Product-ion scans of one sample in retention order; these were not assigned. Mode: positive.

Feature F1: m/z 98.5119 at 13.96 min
(77.8819 4)
(77.9981 11)
(87.0042 94)
(88.0041 3)
(90.9458 4)
(95.0107 4)
(96.0095 100)
(97.0118 2)

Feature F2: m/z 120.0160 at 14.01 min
(78.9809 8)
(97.0168 13)
(107.0060 11)
(108.0159 22)
(111.0095 33)
(111.1466 9)
(111.9682 7)
(113.9651 20)
(116.9612 10)
(120.0152 100)

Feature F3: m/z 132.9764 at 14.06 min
(86.0950 46)
(89.9381 12)
(90.9458 16)
(91.9460 11)
(100.9413 14)
(110.0194 17)
(112.0274 39)
(113.9652 100)
(121.0369 15)
(122.0241 20)

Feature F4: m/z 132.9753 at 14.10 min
(84.0149 10)
(86.0972 28)
(98.0170 13)
(102.0251 11)
(112.0280 15)
(113.9629 100)
(114.9660 24)
(123.0152 18)
(129.0361 12)
(132.9745 19)

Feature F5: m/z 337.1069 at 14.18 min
(149.0195 7)
(216.9792 9)
(255.1655 7)
(288.1819 7)
(293.8731 7)
(293.9450 9)
(298.9106 8)
(308.9092 7)
(312.9421 10)
(337.1080 100)

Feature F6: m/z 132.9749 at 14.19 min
(75.0419 14)
(86.0976 27)
(87.0453 13)
(90.9454 28)
(93.0194 35)
(112.0280 79)
(113.0296 17)
(113.9619 100)
(114.9620 14)
(121.0284 19)

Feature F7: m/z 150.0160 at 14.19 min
(108.9894 30)
(113.9624 82)
(120.0578 38)
(121.0578 51)
(121.9672 34)
(126.9728 62)
(128.0198 100)
(140.9566 47)
(140.9967 37)
(150.0150 97)

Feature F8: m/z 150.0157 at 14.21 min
(110.0263 19)
(120.0143 16)
(121.0395 17)
(126.9724 39)
(128.0144 26)
(131.9676 16)
(132.0075 26)
(132.0960 18)
(148.0487 16)
(150.0161 100)

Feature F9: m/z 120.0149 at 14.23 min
(90.9499 6)
(92.0007 6)
(97.0181 5)
(98.9894 11)
(106.0147 6)
(107.0057 7)
(108.9556 5)
(111.0108 16)
(117.0171 8)
(120.0156 100)

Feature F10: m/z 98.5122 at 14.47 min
(77.9941 13)
(87.0044 100)
(90.9483 9)
(96.0094 55)

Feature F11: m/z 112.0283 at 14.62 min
(88.0028 8)
(90.9456 13)
(93.0198 38)
(95.9942 8)
(97.0108 21)
(97.0263 9)
(99.0196 21)
(104.0017 8)
(107.0125 9)
(112.0288 100)

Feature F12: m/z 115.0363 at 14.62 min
(87.0079 13)
(90.9462 16)
(97.9914 13)
(99.9453 8)
(100.9455 21)
(112.0166 15)
(115.0368 100)

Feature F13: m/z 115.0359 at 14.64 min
(90.9489 36)
(93.0216 18)
(108.9636 19)
(115.0362 100)

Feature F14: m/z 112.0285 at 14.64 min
(79.0189 10)
(84.0134 5)
(88.0237 8)
(93.0200 58)
(99.0199 16)
(100.0331 19)
(112.0281 100)

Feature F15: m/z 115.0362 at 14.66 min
(88.9693 8)
(90.9455 15)
(97.0268 8)
(115.0370 100)

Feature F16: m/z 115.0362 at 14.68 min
(87.0465 22)
(90.9514 20)
(100.9609 13)
(101.0310 15)
(115.0367 100)

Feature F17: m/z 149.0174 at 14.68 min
(88.9422 42)
(89.0609 20)
(99.0422 25)
(125.0409 47)
(126.9714 37)
(130.0043 43)
(130.0853 100)
(131.9820 47)
(132.1040 30)
(145.0158 44)

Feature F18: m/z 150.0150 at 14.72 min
(89.0601 29)
(99.0038 19)
(105.0366 29)
(128.0223 32)
(132.0071 12)
(144.9811 26)
(146.0258 16)
(150.0121 100)

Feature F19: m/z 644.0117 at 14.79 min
(130.9984 13)
(333.9226 12)
(371.8139 10)
(436.8997 14)
(438.4176 11)
(451.3425 11)
(523.2128 11)
(526.4188 11)
(576.8434 12)
(644.0079 100)

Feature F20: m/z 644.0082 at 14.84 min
(258.8826 15)
(289.3569 13)
(349.1338 13)
(384.2313 13)
(466.1711 13)
(479.3305 14)
(540.0302 16)
(596.6993 13)
(604.1263 16)
(644.0060 100)

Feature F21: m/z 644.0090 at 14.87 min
(250.8700 71)
(320.3201 94)
(332.1616 85)
(388.9201 71)
(394.8250 97)
(419.4360 79)
(438.8420 71)
(553.0093 97)
(555.3979 88)
(576.8874 100)

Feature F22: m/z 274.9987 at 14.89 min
(161.9796 15)
(182.9498 100)
(183.9565 22)
(184.9603 13)
(184.9805 15)
(190.9608 13)
(200.9572 22)
(239.0235 30)
(273.1625 14)
(274.9966 20)

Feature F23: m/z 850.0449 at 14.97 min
(229.9742 16)
(245.9414 13)
(247.9322 21)
(517.9743 16)
(543.9574 15)
(563.9910 13)
(675.9774 38)
(807.9937 100)
(809.0222 22)
(850.0356 77)

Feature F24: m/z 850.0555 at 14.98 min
(256.9603 8)
(451.9571 8)
(543.9717 9)
(655.9726 15)
(675.9940 12)
(694.0015 9)
(807.9155 8)
(807.9977 100)
(809.0043 27)
(850.0521 82)

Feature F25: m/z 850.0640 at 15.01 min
(161.0659 17)
(254.9713 24)
(471.9728 14)
(523.9475 17)
(543.9545 19)
(563.9737 20)
(583.9806 17)
(675.9910 22)
(808.0013 95)
(850.0558 100)

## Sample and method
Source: Mus musculus
Mass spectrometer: maXis
Preparation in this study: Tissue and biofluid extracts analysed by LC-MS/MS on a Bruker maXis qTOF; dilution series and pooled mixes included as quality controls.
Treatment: saline, Streptococcus
Material: liver
Title: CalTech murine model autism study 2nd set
